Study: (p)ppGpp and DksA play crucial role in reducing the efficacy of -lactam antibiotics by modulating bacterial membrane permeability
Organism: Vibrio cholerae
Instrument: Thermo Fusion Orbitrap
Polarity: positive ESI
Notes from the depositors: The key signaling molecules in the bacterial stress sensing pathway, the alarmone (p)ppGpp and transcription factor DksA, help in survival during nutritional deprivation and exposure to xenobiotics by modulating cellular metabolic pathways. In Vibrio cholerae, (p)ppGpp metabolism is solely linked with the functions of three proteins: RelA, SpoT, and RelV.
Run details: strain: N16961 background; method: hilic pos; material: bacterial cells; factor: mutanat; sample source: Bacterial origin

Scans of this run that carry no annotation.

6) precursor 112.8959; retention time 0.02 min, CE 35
mz,int
52.276,23.3
69.283,27.4
101.127,25.0
112.896,100.0

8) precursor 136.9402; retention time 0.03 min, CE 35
mz,int
69.482,100.0
72.283,93.9

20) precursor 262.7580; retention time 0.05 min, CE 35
mz,int
59.049,8.4
112.896,100.0
114.894,49.8
193.076,4.9

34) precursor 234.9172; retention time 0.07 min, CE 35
mz,int
59.050,33.1
90.932,24.2
101.060,78.5
136.941,100.0

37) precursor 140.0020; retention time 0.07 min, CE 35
mz,int
51.901,62.3
58.900,60.1
61.939,77.9
69.034,100.0
73.921,67.9
87.056,66.6
127.016,65.4

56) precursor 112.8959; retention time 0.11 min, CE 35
mz,int
54.940,30.8
95.134,32.7
103.041,33.7
112.896,100.0

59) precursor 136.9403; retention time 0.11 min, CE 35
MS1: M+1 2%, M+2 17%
mz,int
52.934,91.0
55.975,88.5
108.067,100.0
108.100,80.4

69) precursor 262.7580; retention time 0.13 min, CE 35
mz,int
59.049,12.5
112.896,100.0
114.893,46.5
127.911,5.9
188.106,7.0
202.024,4.6
252.313,5.1

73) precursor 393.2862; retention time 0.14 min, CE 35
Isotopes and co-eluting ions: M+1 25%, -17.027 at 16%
mz,int
93.928,4.9
103.979,5.4
110.134,5.9
112.896,49.3
128.129,5.1
186.054,5.7
293.187,6.3
302.188,11.3
376.261,100.0

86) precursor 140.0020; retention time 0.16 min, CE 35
mz,int
59.043,85.0
61.281,80.1
71.520,79.6
87.948,77.2
92.143,78.0
95.362,76.9
121.297,89.9
123.076,100.0

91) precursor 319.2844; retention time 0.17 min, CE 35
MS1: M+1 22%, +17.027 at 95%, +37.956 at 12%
mz,int
59.049,21.0
82.089,13.8
84.058,13.7
112.896,100.0
136.051,13.5
272.919,13.5

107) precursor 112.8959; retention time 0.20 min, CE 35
mz,int
50.949,25.1
81.088,28.7
112.896,100.0

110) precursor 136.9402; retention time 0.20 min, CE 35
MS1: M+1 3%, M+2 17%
mz,int
50.920,79.8
63.985,81.8
79.245,74.9
79.547,77.4
86.624,91.1
89.235,100.0
105.651,80.9
126.741,83.5

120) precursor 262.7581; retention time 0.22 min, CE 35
mz,int
59.049,8.2
75.052,4.3
112.896,100.0
114.894,48.7
149.993,6.9
226.987,5.7

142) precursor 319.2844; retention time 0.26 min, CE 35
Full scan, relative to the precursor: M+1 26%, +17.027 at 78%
mz,int
56.488,11.1
71.344,11.6
76.303,11.9
77.209,11.1
96.574,11.5
112.896,100.0
117.026,11.2
173.534,15.4
237.640,14.3
297.711,12.2

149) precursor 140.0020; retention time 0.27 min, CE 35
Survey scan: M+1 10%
mz,int
57.021,96.0
65.206,99.4
69.034,96.3
113.746,100.0

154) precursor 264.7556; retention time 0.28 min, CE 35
mz,int
50.076,14.9
68.016,11.7
103.115,13.5
112.896,60.2
114.894,100.0
116.891,17.9
117.122,12.2
149.976,14.2
149.982,13.7
167.173,11.9

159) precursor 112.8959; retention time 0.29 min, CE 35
mz,int
53.059,26.0
97.958,25.8
111.140,26.8
112.896,100.0

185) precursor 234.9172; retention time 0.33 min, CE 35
mz,int
57.010,28.3
57.034,49.5
59.049,31.7
62.986,26.6
67.890,32.2
94.951,33.6
101.060,100.0
103.131,28.1
136.941,69.5
206.168,29.3

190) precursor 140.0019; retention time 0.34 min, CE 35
mz,int
69.034,100.0
90.021,54.9
121.875,57.2

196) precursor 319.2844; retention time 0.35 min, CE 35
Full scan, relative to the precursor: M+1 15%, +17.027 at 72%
mz,int
59.050,38.1
61.011,14.8
112.896,100.0
191.852,16.3
200.088,15.0
284.965,17.2

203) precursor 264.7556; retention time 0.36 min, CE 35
mz,int
64.060,9.3
112.870,9.7
112.896,56.5
114.894,100.0
116.892,14.5
204.222,10.7

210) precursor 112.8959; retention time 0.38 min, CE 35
mz,int
67.547,29.4
74.192,29.1
79.924,31.8
92.512,28.0
95.833,27.3
96.547,30.1
104.708,28.7
112.896,100.0

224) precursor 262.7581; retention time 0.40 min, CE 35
mz,int
55.011,4.2
59.049,5.3
95.892,4.3
112.896,100.0
114.894,58.4
185.145,4.5
189.927,4.8
216.153,4.5

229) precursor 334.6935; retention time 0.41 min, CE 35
mz,int
68.006,4.5
68.044,4.5
112.896,100.0
115.085,4.8
116.110,4.2
123.079,5.0
153.053,4.2
196.957,4.6
247.087,4.6
289.171,5.1

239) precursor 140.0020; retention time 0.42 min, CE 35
mz,int
52.871,84.1
56.583,94.4
67.065,78.5
93.244,100.0
109.904,69.3

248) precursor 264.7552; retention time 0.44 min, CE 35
mz,int
78.923,11.5
112.896,62.5
114.893,100.0
153.055,11.5
153.062,11.5
198.158,14.1
227.096,13.7
258.020,12.2

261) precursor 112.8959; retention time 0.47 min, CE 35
mz,int
75.894,36.4
78.877,35.8
112.896,100.0

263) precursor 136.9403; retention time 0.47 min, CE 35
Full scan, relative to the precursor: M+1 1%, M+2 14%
mz,int
50.248,83.3
50.424,89.8
51.611,88.9
55.862,90.1
56.444,95.5
59.999,100.0
74.513,85.3
92.813,88.3
109.531,91.6

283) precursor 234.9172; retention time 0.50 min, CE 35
mz,int
53.010,28.0
59.050,30.7
81.058,27.6
101.060,54.9
118.012,25.4
136.941,100.0
180.881,29.9
205.964,26.4

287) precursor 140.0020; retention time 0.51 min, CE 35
mz,int
55.151,100.0
80.679,98.9
92.724,82.5
97.410,87.1

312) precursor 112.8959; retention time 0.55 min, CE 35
mz,int
52.391,30.9
57.685,26.9
59.338,31.6
63.072,33.1
63.226,28.8
85.471,30.4
90.605,29.0
98.743,29.0
110.587,30.0
112.896,100.0

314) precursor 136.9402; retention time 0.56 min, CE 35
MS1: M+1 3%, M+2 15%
mz,int
58.046,96.9
67.967,83.0
69.921,100.0
105.005,99.5

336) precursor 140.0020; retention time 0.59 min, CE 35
mz,int
56.061,47.6
69.034,100.0
87.899,57.7
126.892,50.2
132.168,51.7

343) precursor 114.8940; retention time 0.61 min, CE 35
mz,int
69.013,18.9
69.070,75.1
79.055,100.0
96.081,57.8
114.893,46.6

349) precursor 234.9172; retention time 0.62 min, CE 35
mz,int
101.060,71.2
124.999,21.8
136.941,100.0
212.812,23.1

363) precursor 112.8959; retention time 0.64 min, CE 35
mz,int
76.057,24.7
91.033,31.6
112.896,100.0

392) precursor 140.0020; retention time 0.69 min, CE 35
mz,int
59.468,55.3
69.034,100.0
100.314,57.2
117.143,48.8

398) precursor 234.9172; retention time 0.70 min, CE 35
mz,int
59.049,35.4
101.060,100.0
136.941,69.0
146.086,25.6

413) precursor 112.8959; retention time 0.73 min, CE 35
mz,int
63.931,25.6
75.907,28.7
112.896,100.0

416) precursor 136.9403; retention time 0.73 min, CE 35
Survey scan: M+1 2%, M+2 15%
mz,int
51.253,57.0
52.415,54.7
52.433,56.0
54.390,56.7
65.333,59.1
81.070,100.0
88.538,51.2
105.804,60.1

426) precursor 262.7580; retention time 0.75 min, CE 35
mz,int
59.049,17.1
63.997,5.1
112.896,100.0
114.894,56.5
133.136,5.0
149.991,7.3
149.997,7.4
150.003,5.9
187.015,6.2
243.163,4.9

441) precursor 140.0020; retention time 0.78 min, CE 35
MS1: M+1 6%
mz,int
69.034,100.0
89.916,57.0
90.104,56.4
117.860,63.2

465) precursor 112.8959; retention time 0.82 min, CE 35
mz,int
68.073,37.3
71.068,27.5
85.967,29.2
108.144,29.2
112.896,100.0

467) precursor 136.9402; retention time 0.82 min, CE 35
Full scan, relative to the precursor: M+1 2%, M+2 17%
mz,int
56.210,77.1
68.446,89.6
81.070,100.0
119.320,77.4

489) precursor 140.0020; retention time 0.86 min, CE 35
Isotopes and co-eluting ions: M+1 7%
mz,int
57.027,91.4
64.934,100.0
95.006,99.0
102.067,95.0

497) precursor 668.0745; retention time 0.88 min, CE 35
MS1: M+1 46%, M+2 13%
mz,int
65.975,18.3
156.045,20.2
172.070,19.8
200.850,19.6
349.017,21.3
377.012,100.0
516.055,43.5
518.144,21.6
668.077,31.3

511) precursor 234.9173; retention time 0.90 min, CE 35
mz,int
58.037,38.1
59.049,58.8
64.903,35.1
101.060,100.0
136.941,49.9
149.991,40.7

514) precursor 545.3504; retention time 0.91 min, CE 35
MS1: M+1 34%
mz,int
59.061,100.0

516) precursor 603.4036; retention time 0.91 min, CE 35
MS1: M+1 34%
mz,int
59.061,100.0
545.353,15.6

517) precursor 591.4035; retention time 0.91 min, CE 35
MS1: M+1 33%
mz,int
59.061,100.0
89.060,4.1
387.406,3.0
494.430,3.1
512.420,3.7

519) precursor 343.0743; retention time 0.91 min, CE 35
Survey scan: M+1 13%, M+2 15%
mz,int
53.047,8.3
56.938,8.7
84.952,8.5
150.808,7.9
240.233,10.7
246.168,8.6
343.076,100.0

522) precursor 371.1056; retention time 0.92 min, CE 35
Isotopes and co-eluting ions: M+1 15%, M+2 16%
mz,int
59.061,30.9
67.895,26.8
111.044,27.1
129.055,29.0
272.909,27.7
369.251,27.9
371.106,100.0

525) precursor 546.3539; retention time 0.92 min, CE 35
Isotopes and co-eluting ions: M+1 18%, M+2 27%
mz,int
59.061,100.0
60.064,3.9

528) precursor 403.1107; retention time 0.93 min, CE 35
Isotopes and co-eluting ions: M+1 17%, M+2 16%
mz,int
100.922,9.5
109.009,11.3
132.131,12.3
149.972,12.5
149.979,12.5
261.824,10.8
329.154,10.5
354.868,10.4
403.112,100.0

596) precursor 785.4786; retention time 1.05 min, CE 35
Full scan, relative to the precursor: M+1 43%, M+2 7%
mz,int
57.070,4.0
210.978,89.9
302.188,6.9
308.198,5.6
374.245,4.5
376.261,100.0
377.264,63.3
392.256,13.1
393.259,6.8
393.288,4.2
410.222,3.8
575.506,6.0
613.464,3.8
785.477,50.6

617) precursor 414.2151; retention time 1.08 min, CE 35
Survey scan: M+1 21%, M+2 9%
mz,int
119.086,1.6
414.217,100.0

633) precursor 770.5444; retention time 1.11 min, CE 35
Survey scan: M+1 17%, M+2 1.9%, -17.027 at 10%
mz,int
302.188,4.2
303.191,4.1
376.262,65.2
377.265,100.0
378.268,48.5
393.288,3.1
394.292,4.6

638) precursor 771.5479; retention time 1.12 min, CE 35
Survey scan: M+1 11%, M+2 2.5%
mz,int
303.191,4.3
376.261,48.1
377.265,100.0
378.267,86.7
379.270,31.1
394.291,4.6
395.295,4.3

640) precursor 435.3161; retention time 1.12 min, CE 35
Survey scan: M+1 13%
mz,int
59.061,100.0
60.064,7.6
435.317,4.0

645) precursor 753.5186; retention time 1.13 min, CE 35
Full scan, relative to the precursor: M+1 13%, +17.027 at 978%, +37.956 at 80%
mz,int
57.070,3.9
209.130,3.2
293.187,3.4
302.188,6.8
303.191,7.2
376.261,63.8
377.265,100.0
378.267,49.3

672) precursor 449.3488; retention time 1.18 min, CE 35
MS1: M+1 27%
mz,int
74.097,100.0
133.065,7.4
134.069,3.6
376.262,3.6
449.350,5.4

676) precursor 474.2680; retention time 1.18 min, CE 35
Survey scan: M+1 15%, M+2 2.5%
mz,int
59.061,100.0
60.064,7.1

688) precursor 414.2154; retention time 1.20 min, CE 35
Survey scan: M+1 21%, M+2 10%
mz,int
119.086,1.2
414.217,100.0

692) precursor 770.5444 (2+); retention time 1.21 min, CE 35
mz,int
71.086,5.8
85.102,4.6
87.045,9.7
89.060,38.4
117.092,4.7
133.087,18.5
177.113,7.2
221.139,4.9
376.261,66.0
377.264,100.0
378.267,45.9
393.288,6.4
394.291,9.7
395.295,5.3

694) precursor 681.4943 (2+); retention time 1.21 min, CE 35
mz,int
71.086,16.9
73.029,10.6
73.065,9.6
80.055,6.9
85.102,12.4
87.045,17.5
89.060,100.0
117.092,9.0
133.087,57.7
177.113,23.5
199.126,6.3
221.139,12.6
341.343,6.1
681.498,10.9

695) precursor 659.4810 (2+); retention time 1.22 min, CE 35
mz,int
57.070,6.8
71.086,15.1
73.029,10.5
73.065,7.2
85.102,14.4
87.045,16.1
89.060,100.0
117.092,9.1
133.087,56.2
177.113,22.3
221.139,12.8
341.343,7.0
559.186,18.2
650.972,11.3

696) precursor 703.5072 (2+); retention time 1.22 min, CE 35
mz,int
57.070,6.0
71.086,16.2
73.029,9.3
73.065,10.3
85.102,10.3
87.044,16.3
89.060,100.0
97.102,6.8
117.092,11.1
133.087,56.2
177.113,23.8
221.139,14.9
695.001,6.5
703.511,15.3

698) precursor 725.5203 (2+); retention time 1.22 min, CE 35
mz,int
71.086,15.9
73.029,8.6
73.065,9.2
85.102,11.5
87.045,20.3
89.060,100.0
117.092,9.5
133.087,57.3
177.113,23.6
221.139,12.3
243.152,5.8
341.343,7.1
717.011,7.0
725.522,17.1

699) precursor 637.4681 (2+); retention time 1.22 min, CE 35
mz,int
71.086,13.6
73.029,14.2
73.065,7.4
80.055,8.2
85.102,10.4
87.045,15.8
89.060,100.0
102.068,6.4
117.091,7.3
133.086,51.6
177.113,22.8
199.126,9.3
221.139,13.2
243.152,6.7

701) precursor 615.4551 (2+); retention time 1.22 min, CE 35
mz,int
71.086,15.1
73.029,8.2
73.065,6.4
80.055,5.7
85.101,11.4
87.044,12.8
89.060,100.0
133.087,43.3
149.998,5.7
177.113,17.8
221.139,10.1
243.152,6.0
283.265,5.8
472.287,5.6

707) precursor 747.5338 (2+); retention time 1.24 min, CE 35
mz,int
71.086,17.7
73.029,9.1
73.065,10.7
85.102,12.5
87.045,18.8
89.060,100.0
117.092,12.8
131.071,5.8
133.087,57.5
177.113,20.0
221.139,11.5
575.506,7.7
739.529,8.3
747.537,17.0

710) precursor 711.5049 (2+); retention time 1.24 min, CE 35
mz,int
57.070,8.1
71.086,17.0
73.029,7.6
73.065,10.7
85.102,13.1
87.045,20.9
89.060,100.0
117.092,12.4
133.087,55.3
177.113,24.8
221.139,7.6
313.312,6.5
357.337,5.7
711.508,16.0

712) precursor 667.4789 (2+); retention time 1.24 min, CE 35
mz,int
57.070,6.1
71.086,12.4
73.029,10.4
73.065,9.4
85.102,14.8
87.044,19.3
89.060,100.0
117.091,12.8
133.087,62.4
177.113,22.4
199.126,10.7
221.139,13.3
255.233,23.3
667.483,7.6

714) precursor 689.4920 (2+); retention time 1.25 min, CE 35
mz,int
57.070,8.3
71.086,19.0
73.029,8.2
73.065,9.4
85.102,9.3
87.045,18.4
89.060,100.0
102.068,8.8
117.091,11.3
133.087,56.6
177.113,22.3
221.139,8.7
255.233,16.8
689.489,14.4

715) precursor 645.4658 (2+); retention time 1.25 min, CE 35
mz,int
71.086,13.9
73.065,8.4
85.101,12.9
87.044,21.7
89.060,100.0
97.102,5.9
117.091,10.3
133.087,49.0
177.113,18.9
221.139,8.9
243.153,6.2
255.233,32.3
628.472,5.8
636.956,10.6

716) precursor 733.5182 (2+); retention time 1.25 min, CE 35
mz,int
71.086,14.9
73.029,10.1
73.065,11.1
85.102,11.4
87.045,19.6
89.060,100.0
117.091,9.9
133.087,57.3
177.113,20.7
221.139,7.7
255.233,8.0
313.312,7.3
725.009,10.0
733.523,14.7

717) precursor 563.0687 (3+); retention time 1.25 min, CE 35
mz,int
71.086,12.2
73.029,16.3
73.065,10.8
80.055,8.0
85.101,9.0
87.045,17.4
89.060,100.0
102.068,7.6
112.896,7.1
117.091,12.7
133.087,65.7
177.113,27.1
199.126,11.1
221.139,17.7

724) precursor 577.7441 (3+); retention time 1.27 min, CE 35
mz,int
71.086,10.3
73.029,17.0
73.065,8.1
80.055,6.8
85.101,11.5
87.044,16.7
89.060,100.0
117.091,10.2
133.087,62.6
177.113,32.3
199.126,10.2
221.139,12.8
290.270,37.3
309.191,6.5

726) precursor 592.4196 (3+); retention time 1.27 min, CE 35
mz,int
71.086,16.5
73.029,14.7
73.065,10.1
80.055,7.8
85.102,12.0
87.044,14.7
89.060,100.0
102.068,13.3
117.091,10.6
133.087,67.2
177.113,29.1
199.126,10.0
221.139,16.4
290.269,6.9

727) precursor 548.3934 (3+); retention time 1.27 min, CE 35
mz,int
71.086,13.1
73.029,20.1
73.065,10.2
80.055,10.4
85.101,12.7
87.044,13.5
89.060,100.0
117.092,12.4
133.087,72.4
173.548,21.0
177.113,29.6
221.139,21.9
243.152,9.0
531.438,16.4

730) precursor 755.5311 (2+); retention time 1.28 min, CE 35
mz,int
71.086,15.1
73.029,8.5
73.065,11.7
85.101,9.4
87.044,22.0
89.060,100.0
117.092,11.8
133.086,54.9
177.113,22.2
179.983,25.0
221.139,9.6
229.653,7.4
255.233,43.0
747.017,7.1

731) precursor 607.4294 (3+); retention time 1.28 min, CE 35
mz,int
71.086,16.8
73.029,15.6
73.065,7.7
80.055,14.7
85.101,11.0
87.044,19.9
89.060,100.0
117.091,9.6
124.081,9.6
133.087,64.3
177.113,27.2
199.126,9.9
221.139,17.4
243.152,8.8

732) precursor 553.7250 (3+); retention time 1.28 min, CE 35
mz,int
71.086,9.9
73.029,15.0
85.101,9.3
87.044,13.7
89.060,100.0
102.068,10.5
117.092,7.3
133.087,57.5
177.113,32.8
199.126,7.4
207.639,6.8
221.139,10.3
229.653,7.7
936.395,6.4

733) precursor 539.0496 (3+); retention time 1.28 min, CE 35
mz,int
59.061,10.2
60.745,9.0
71.086,12.5
73.029,17.8
80.055,8.6
87.044,15.5
89.060,100.0
112.896,10.0
124.081,9.5
133.087,58.1
177.113,33.9
221.139,22.0
505.167,9.0
1237.815,9.1

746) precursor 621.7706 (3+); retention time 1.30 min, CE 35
mz,int
71.086,19.1
85.102,13.5
87.044,18.8
89.060,100.0
102.068,13.7
133.086,67.5
173.549,18.7
177.113,38.5
221.139,16.8
418.354,12.7
617.628,12.5
662.025,13.2
863.054,12.9
1388.148,14.2

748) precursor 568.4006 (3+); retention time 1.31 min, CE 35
mz,int
89.060,100.0
99.044,19.2
106.838,18.1
133.086,70.5
177.113,39.0
206.822,17.5
221.139,18.8
277.982,16.9
286.633,17.8
353.992,20.0
467.579,18.0
549.127,17.4
568.393,28.3
740.844,16.9

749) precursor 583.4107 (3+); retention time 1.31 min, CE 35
mz,int
59.061,16.3
73.029,20.0
85.102,17.5
89.060,100.0
117.091,18.2
133.086,71.8
143.263,14.4
177.113,30.6
182.036,13.8
468.867,13.6
872.563,15.0
901.310,17.1
1087.919,16.5
1712.820,18.5

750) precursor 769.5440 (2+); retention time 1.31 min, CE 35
mz,int
89.060,10.9
133.086,6.7
283.264,13.6
376.261,100.0
377.264,91.5
393.288,12.9
394.291,10.8

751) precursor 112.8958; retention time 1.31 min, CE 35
mz,int
58.828,94.9
59.519,99.1
66.294,100.0
86.368,97.8
110.645,96.3

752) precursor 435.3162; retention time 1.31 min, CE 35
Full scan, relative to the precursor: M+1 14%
mz,int
59.061,100.0
60.064,5.3
73.937,3.2
116.027,3.4
139.968,3.1
149.993,5.3
150.001,6.2
150.008,3.7
150.016,3.4
227.859,3.6
328.135,3.8
388.157,3.7
